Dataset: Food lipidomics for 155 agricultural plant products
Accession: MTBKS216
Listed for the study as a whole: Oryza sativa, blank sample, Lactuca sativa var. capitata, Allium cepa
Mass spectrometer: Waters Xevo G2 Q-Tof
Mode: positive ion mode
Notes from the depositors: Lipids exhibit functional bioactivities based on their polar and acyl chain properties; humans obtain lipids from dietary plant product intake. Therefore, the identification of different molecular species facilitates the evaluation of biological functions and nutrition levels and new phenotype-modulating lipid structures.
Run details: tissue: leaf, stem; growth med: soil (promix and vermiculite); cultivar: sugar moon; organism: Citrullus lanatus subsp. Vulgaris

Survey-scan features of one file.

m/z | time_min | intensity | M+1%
171.136 | 0.07 | 4.6e2 | -
190.958 | 0.09 | 6.5e2 | -
197.000 | 0.09 | 5.0e2 | -
155.979 | 0.10 | 3.9e2 | -
146.982 | 0.12 | 4.8e2 | -
171.151 | 0.13 | 6.1e2 | -
391.284 | 0.13 | 5.4e2 | -
111.091 | 0.13 | 4.0e2 | -
190.961 | 0.14 | 5.9e2 | -
118.084 | 0.14 | 3.3e2 | -
169.121 | 0.15 | 3.5e2 | -
197.010 | 0.16 | 3.9e2 | -
190.957 | 0.16 | 6.6e2 | -
170.130 | 0.18 | 8.3e2 | -
128.109 | 0.20 | 4.6e2 | -
196.994 | 0.21 | 4.8e2 | -
207.162 | 0.21 | 3.3e2 | -
144.984 | 0.21 | 4.8e2 | -
111.090 | 0.22 | 4.3e2 | -
203.054 | 0.22 | 1.0e3 | -
184.082 | 0.23 | 1.1e3 | -
315.065 | 0.23 | 7.0e2 | -
118.087 | 0.23 | 6.4e2 | -
293.102 | 0.27 | 1.6e3 | -
180.088 | 0.27 | 1.3e3 | -
369.129 | 0.27 | 1.1e3 | -
383.056 | 0.27 | 1.1e3 | -
279.095 | 0.27 | 3.3e2 | -
572.179 | 0.30 | 1.6e3 | -
579.203 | 0.30 | 1.2e3 | -
155.105 | 0.30 | 6.0e2 | -
449.108 | 0.30 | 5.1e2 | -
386.128 | 0.30 | 4.7e2 | -
400.147 | 0.30 | 3.5e2 | -
113.060 | 0.30 | 3.4e2 | -
209.148 | 0.34 | 1.0e3 | -
399.140 | 0.34 | 6.7e2 | -
211.168 | 0.34 | 6.5e2 | -
209.152 | 0.36 | 7.4e2 | -
163.135 | 0.36 | 7.4e2 | -
225.147 | 0.36 | 6.5e2 | -
200.071 | 0.36 | 5.2e2 | -
605.139 | 0.36 | 4.5e2 | -
195.134 | 0.36 | 3.5e2 | -
178.128 | 0.39 | 3.5e2 | -
241.138 | 0.39 | 3.8e2 | -
587.192 | 0.40 | 5.4e2 | -
188.963 | 0.40 | 4.9e2 | -
374.150 | 0.40 | 4.5e2 | -
185.118 | 0.40 | 3.5e2 | -
231.151 | 0.40 | 8.5e2 | -
187.132 | 0.40 | 5.7e2 | -
374.135 | 0.40 | 3.2e2 | -
218.055 | 0.41 | 5.6e2 | -
584.216 | 0.41 | 4.3e2 | -
169.130 | 0.41 | 4.0e2 | -
187.121 | 0.41 | 3.8e2 | -
171.150 | 0.41 | 1.2e3 | -
233.155 | 0.41 | 5.0e2 | -
571.169 | 0.41 | 4.0e2 | -
190.961 | 0.42 | 7.9e2 | -
291.185 | 0.42 | 7.7e2 | -
707.175 | 0.42 | 6.0e2 | -
182.055 | 0.42 | 5.0e2 | -
226.177 | 0.42 | 4.8e2 | -
381.056 | 0.42 | 1.1e3 | -
213.104 | 0.42 | 6.4e2 | -
297.097 | 0.42 | 3.4e2 | -
267.184 | 0.42 | 8.3e2 | -
180.101 | 0.42 | 4.0e2 | -
231.154 | 0.43 | 5.5e2 | -
269.194 | 0.43 | 1.1e3 | -
155.107 | 0.43 | 4.1e2 | -
178.120 | 0.43 | 3.7e2 | -
199.172 | 0.44 | 5.6e2 | -
197.001 | 0.44 | 5.5e2 | -
374.143 | 0.44 | 3.6e2 | -
149.028 | 0.44 | 3.5e2 | -
582.184 | 0.45 | 9.1e2 | -
181.122 | 0.45 | 7.6e2 | -
603.153 | 0.45 | 3.3e2 | -
199.144 | 0.46 | 5.1e2 | -
596.236 | 0.47 | 6.8e2 | -
283.159 | 0.47 | 6.9e2 | -
283.181 | 0.47 | 3.9e2 | -
107.048 | 0.47 | 3.2e2 | -
199.134 | 0.48 | 4.7e2 | -
582.222 | 0.49 | 9.9e2 | -
181.123 | 0.49 | 7.8e2 | -
199.181 | 0.49 | 1.2e3 | -
149.025 | 0.49 | 3.5e2 | -
283.154 | 0.50 | 6.5e2 | -
228.196 | 0.50 | 6.1e2 | -
188.959 | 0.50 | 5.6e2 | -
177.052 | 0.50 | 4.0e2 | -
364.066 | 0.50 | 3.4e2 | -
374.139 | 0.51 | 3.8e2 | -
199.178 | 0.51 | 9.6e2 | -
149.932 | 0.51 | 6.6e2 | -
190.960 | 0.52 | 6.1e2 | -
213.100 | 0.52 | 4.1e2 | -
364.081 | 0.52 | 4.0e2 | -
199.130 | 0.52 | 3.7e2 | -
635.420 | 0.52 | 6.0e2 | -
362.080 | 0.52 | 5.5e2 | -
170.127 | 0.52 | 3.6e2 | -
215.159 | 0.53 | 8.5e2 | -
155.975 | 0.53 | 4.8e2 | -
129.101 | 0.53 | 3.2e2 | -
199.136 | 0.53 | 4.6e2 | -
158.152 | 0.53 | 3.7e2 | -
249.204 | 0.55 | 1.1e3 | -
199.178 | 0.55 | 7.4e2 | -
190.959 | 0.56 | 7.8e2 | -
539.301 | 0.56 | 4.1e2 | -
215.166 | 0.56 | 3.4e2 | -
170.129 | 0.56 | 6.8e2 | -
317.202 | 0.57 | 7.2e2 | -
270.203 | 0.57 | 7.9e2 | -
144.978 | 0.57 | 4.9e2 | -
204.142 | 0.57 | 3.6e2 | -
177.054 | 0.57 | 3.6e2 | -
114.090 | 0.58 | 3.7e2 | -
774.454 | 0.58 | 3.5e2 | -
270.209 | 0.59 | 1.2e3 | -
199.187 | 0.59 | 3.3e2 | -
149.023 | 0.59 | 3.2e2 | -
185.156 | 0.59 | 3.4e2 | -
184.098 | 0.59 | 5.0e2 | -
155.974 | 0.59 | 4.5e2 | -
207.162 | 0.60 | 3.3e2 | -
171.148 | 0.61 | 1.0e3 | -
185.115 | 0.61 | 6.8e2 | -
419.323 | 0.61 | 3.7e2 | -
185.098 | 0.62 | 5.9e2 | -
188.955 | 0.62 | 4.9e2 | -
188.961 | 0.62 | 9.1e2 | -
190.958 | 0.62 | 7.7e2 | -
365.085 | 0.62 | 1.1e3 | 18
185.105 | 0.62 | 3.9e2 | -
183.138 | 0.62 | 3.2e2 | -
147.929 | 0.63 | 1.0e3 | -
184.103 | 0.63 | 4.9e2 | -
170.127 | 0.66 | 4.5e2 | -
225.196 | 0.66 | 1.6e3 | -
128.104 | 0.67 | 3.7e2 | -
111.091 | 0.67 | 3.4e2 | -
269.164 | 0.67 | 3.3e2 | -
149.926 | 0.67 | 8.7e2 | -
181.119 | 0.67 | 4.5e2 | -
149.933 | 0.68 | 7.5e2 | -
185.106 | 0.68 | 6.8e2 | -
197.002 | 0.68 | 4.9e2 | -
129.103 | 0.68 | 3.8e2 | -
283.183 | 0.68 | 3.4e2 | -
225.194 | 0.68 | 1.6e3 | -
419.333 | 0.68 | 3.3e2 | -
270.207 | 0.69 | 1.2e3 | -
155.975 | 0.69 | 5.1e2 | -
213.151 | 0.70 | 7.6e2 | -
617.410 | 0.70 | 4.3e2 | -
419.318 | 0.71 | 4.0e2 | -
207.164 | 0.71 | 4.0e2 | -
182.991 | 0.71 | 3.1e2 | -
188.957 | 0.72 | 9.9e2 | -
181.122 | 0.72 | 4.8e2 | -
391.284 | 0.72 | 3.4e2 | -
213.184 | 0.73 | 4.7e2 | -
149.931 | 0.74 | 8.1e2 | -
365.089 | 0.74 | 6.8e2 | -
190.954 | 0.74 | 6.3e2 | -
163.039 | 0.74 | 6.0e2 | -
288.288 | 0.75 | 1.0e3 | -
422.358 | 0.75 | 3.8e2 | -
142.124 | 0.75 | 4.4e2 | -
155.970 | 0.75 | 4.1e2 | -
170.129 | 0.76 | 1.1e3 | -
343.227 | 0.76 | 3.7e2 | -
218.155 | 0.76 | 1.2e3 | -
601.406 | 0.76 | 4.4e2 | -
202.123 | 0.77 | 1.5e3 | -
227.061 | 0.77 | 1.6e3 | -
190.959 | 0.77 | 7.1e2 | -
144.983 | 0.77 | 6.1e2 | -
213.147 | 0.78 | 8.1e2 | -
270.195 | 0.78 | 1.0e3 | -
169.130 | 0.78 | 5.3e2 | -
582.210 | 0.78 | 5.1e2 | -
203.125 | 0.78 | 3.3e2 | -
171.152 | 0.80 | 9.1e2 | -
207.159 | 0.80 | 3.1e2 | -
227.064 | 0.83 | 1.6e3 | -
270.202 | 0.83 | 6.1e2 | -
182.989 | 0.83 | 4.5e2 | -
221.121 | 0.83 | 3.3e2 | -
155.974 | 0.84 | 5.2e2 | -
421.355 | 0.84 | 3.7e2 | -
111.086 | 0.84 | 3.2e2 | -
197.002 | 0.85 | 4.9e2 | -
129.104 | 0.85 | 4.4e2 | -
170.133 | 0.85 | 3.6e2 | -
230.245 | 0.86 | 5.0e2 | -
334.287 | 0.86 | 4.9e2 | -
122.067 | 0.87 | 4.7e2 | -
181.123 | 0.87 | 6.6e2 | -
149.934 | 0.88 | 9.0e2 | -
144.980 | 0.88 | 3.7e2 | -
324.233 | 0.90 | 9.4e2 | -
188.954 | 0.90 | 7.9e2 | -
181.126 | 0.90 | 5.5e2 | -
128.108 | 0.90 | 4.2e2 | -
582.207 | 0.90 | 3.9e2 | -
169.129 | 0.91 | 4.2e2 | -
268.195 | 0.91 | 3.3e2 | -
144.984 | 0.91 | 4.5e2 | -
181.048 | 0.92 | 4.6e2 | -
181.121 | 0.93 | 5.4e2 | -
153.127 | 0.93 | 3.5e2 | -
227.165 | 0.93 | 1.0e3 | -
293.212 | 0.93 | 3.3e2 | -
147.929 | 0.93 | 4.3e2 | -
114.092 | 0.93 | 3.2e2 | -
453.326 | 0.95 | 1.3e3 | -
213.187 | 0.95 | 3.6e2 | -
171.149 | 0.95 | 7.9e2 | -
153.133 | 0.95 | 3.3e2 | -
147.933 | 0.96 | 8.8e2 | -
144.983 | 0.96 | 5.4e2 | -
149.024 | 0.96 | 4.5e2 | -
453.318 | 0.97 | 1.5e3 | 19
190.957 | 0.98 | 1.0e3 | -
149.933 | 0.98 | 9.8e2 | -
188.961 | 0.98 | 5.6e2 | -
420.326 | 1.00 | 4.2e2 | -
294.208 | 1.00 | 3.6e2 | -
197.000 | 1.01 | 5.4e2 | -
149.027 | 1.01 | 4.2e2 | -
221.119 | 1.01 | 4.9e2 | -
155.973 | 1.01 | 3.6e2 | -
170.129 | 1.01 | 8.0e2 | -
435.298 | 1.02 | 8.8e2 | -
111.096 | 1.02 | 3.1e2 | -
181.052 | 1.03 | 5.1e2 | -
199.175 | 1.03 | 4.8e2 | -
207.165 | 1.03 | 3.1e2 | -
365.086 | 1.04 | 8.4e2 | -
169.136 | 1.04 | 3.9e2 | -
181.049 | 1.04 | 3.7e2 | -
188.959 | 1.05 | 7.7e2 | -
149.021 | 1.05 | 4.8e2 | -
454.328 | 1.05 | 3.2e2 | -
181.121 | 1.05 | 4.8e2 | -
190.961 | 1.06 | 4.7e2 | -
241.213 | 1.06 | 3.4e2 | -
128.107 | 1.06 | 4.0e2 | -
155.112 | 1.07 | 6.1e2 | -
294.200 | 1.07 | 5.0e2 | -
171.138 | 1.07 | 3.2e2 | -
375.242 | 1.07 | 3.5e2 | -
128.111 | 1.07 | 3.3e2 | -
169.139 | 1.08 | 3.4e2 | -
188.957 | 1.08 | 6.9e2 | -
203.104 | 1.08 | 4.4e2 | -
155.973 | 1.08 | 3.6e2 | -
142.125 | 1.09 | 3.7e2 | -
182.985 | 1.09 | 3.3e2 | -
111.092 | 1.09 | 3.2e2 | -
199.174 | 1.09 | 5.4e2 | -
181.053 | 1.10 | 3.7e2 | -
297.195 | 1.11 | 8.8e2 | -
144.986 | 1.12 | 4.4e2 | -
296.225 | 1.12 | 3.4e2 | -
190.961 | 1.13 | 7.2e2 | -
207.162 | 1.13 | 3.6e2 | -
149.024 | 1.14 | 5.5e2 | -
170.129 | 1.14 | 7.9e2 | -
269.201 | 1.14 | 5.6e2 | -
169.134 | 1.14 | 3.4e2 | -
185.158 | 1.15 | 3.5e2 | -
181.049 | 1.15 | 3.4e2 | -
183.141 | 1.15 | 3.5e2 | -
171.151 | 1.16 | 8.6e2 | -
190.955 | 1.17 | 7.0e2 | -
125.103 | 1.17 | 3.5e2 | -
188.960 | 1.17 | 8.4e2 | -
181.123 | 1.19 | 3.4e2 | -
188.955 | 1.19 | 8.1e2 | -
297.198 | 1.19 | 6.4e2 | 26
199.172 | 1.19 | 6.1e2 | -
227.203 | 1.20 | 5.5e2 | -
169.134 | 1.20 | 4.1e2 | -
171.142 | 1.20 | 3.9e2 | -
618.424 | 1.20 | 3.6e2 | -
213.185 | 1.20 | 5.9e2 | -
199.133 | 1.20 | 3.8e2 | -
155.111 | 1.20 | 3.1e2 | -
199.166 | 1.21 | 4.6e2 | -
391.282 | 1.21 | 3.4e2 | -
269.204 | 1.21 | 4.5e2 | -
198.103 | 1.21 | 4.3e2 | -
195.136 | 1.21 | 3.5e2 | -
316.324 | 1.22 | 6.7e2 | -
373.253 | 1.22 | 4.1e2 | -
185.155 | 1.23 | 7.5e2 | -
182.981 | 1.23 | 3.8e2 | -
601.417 | 1.23 | 3.5e2 | -
301.213 | 1.24 | 3.8e2 | -
277.217 | 1.24 | 7.8e2 | -
155.976 | 1.24 | 4.0e2 | -
155.116 | 1.24 | 3.3e2 | -
317.294 | 1.25 | 3.3e2 | -
161.063 | 1.25 | 1.1e3 | 14
218.153 | 1.25 | 1.0e3 | -
331.100 | 1.25 | 7.9e2 | -
277.213 | 1.26 | 5.2e2 | -
311.113 | 1.26 | 3.8e2 | -
181.052 | 1.26 | 3.7e2 | -
197.000 | 1.27 | 4.0e2 | -
316.320 | 1.27 | 5.1e2 | 32
235.044 | 1.28 | 7.2e2 | -
213.188 | 1.28 | 5.9e2 | -
205.078 | 1.28 | 5.1e2 | -
368.194 | 1.28 | 4.7e2 | -
227.199 | 1.28 | 4.2e2 | -
118.086 | 1.28 | 4.6e2 | -
277.219 | 1.28 | 3.6e2 | -
373.251 | 1.28 | 3.3e2 | -
601.415 | 1.29 | 5.1e2 | -
144.980 | 1.29 | 3.3e2 | -
207.160 | 1.29 | 3.2e2 | -
265.148 | 1.29 | 4.2e2 | -
317.289 | 1.30 | 1.3e3 | -
161.065 | 1.30 | 1.3e3 | -
171.148 | 1.30 | 9.7e2 | -
183.139 | 1.30 | 3.2e2 | -
105.002 | 1.30 | 1.1e3 | -
127.075 | 1.30 | 3.4e2 | -
190.959 | 1.31 | 6.7e2 | -
267.172 | 1.31 | 5.3e2 | -
191.069 | 1.31 | 4.9e2 | -
144.984 | 1.31 | 3.6e2 | -
171.152 | 1.31 | 8.8e2 | -
235.052 | 1.31 | 6.0e2 | -
311.119 | 1.32 | 6.1e2 | -
149.927 | 1.32 | 3.8e2 | -
383.260 | 1.33 | 4.8e2 | -
205.085 | 1.34 | 1.2e3 | -
190.957 | 1.34 | 7.5e2 | -
213.182 | 1.34 | 4.1e2 | -
519.334 | 1.34 | 5.3e2 | 38
601.407 | 1.34 | 4.3e2 | -
169.123 | 1.34 | 3.5e2 | -
205.089 | 1.34 | 7.4e2 | -
150.032 | 1.35 | 4.1e2 | -
255.226 | 1.35 | 3.4e2 | -
183.156 | 1.35 | 4.0e2 | -
169.135 | 1.35 | 3.9e2 | -
139.120 | 1.35 | 3.4e2 | -
258.122 | 1.37 | 4.1e2 | -
199.169 | 1.37 | 4.9e2 | -
196.997 | 1.38 | 3.5e2 | -
599.410 | 1.38 | 4.1e2 | -
147.925 | 1.38 | 3.8e2 | -
147.932 | 1.39 | 1.2e3 | -
190.953 | 1.39 | 5.7e2 | -
519.320 | 1.39 | 5.7e2 | -
181.124 | 1.39 | 3.3e2 | -
205.081 | 1.39 | 4.0e2 | -
618.430 | 1.39 | 5.9e2 | -
316.322 | 1.40 | 6.6e2 | 25
197.157 | 1.40 | 3.3e2 | -
147.934 | 1.40 | 6.9e2 | -
601.425 | 1.41 | 8.9e2 | -
618.411 | 1.41 | 6.2e2 | -
170.129 | 1.42 | 7.4e2 | -
619.430 | 1.42 | 4.7e2 | -
301.218 | 1.42 | 4.0e2 | -
118.083 | 1.44 | 4.2e2 | -
618.425 | 1.45 | 8.9e2 | -
149.027 | 1.45 | 3.4e2 | -
171.150 | 1.45 | 1.2e3 | -
149.932 | 1.46 | 1.2e3 | -
643.244 | 1.46 | 4.9e2 | -
144.980 | 1.47 | 3.4e2 | -
602.422 | 1.47 | 5.4e2 | -
111.093 | 1.48 | 4.1e2 | -
199.170 | 1.48 | 5.9e2 | -
169.135 | 1.49 | 3.5e2 | -
170.131 | 1.49 | 9.0e2 | -
241.211 | 1.49 | 3.3e2 | -
619.413 | 1.50 | 3.6e2 | -
188.958 | 1.50 | 9.3e2 | -
190.955 | 1.51 | 7.8e2 | -
169.132 | 1.51 | 4.2e2 | -
599.396 | 1.51 | 4.0e2 | -
532.347 | 1.51 | 9.6e2 | -
316.282 | 1.51 | 4.3e2 | -
129.100 | 1.53 | 6.1e2 | -
546.364 | 1.53 | 5.0e2 | -
353.267 | 1.53 | 1.6e3 | 29
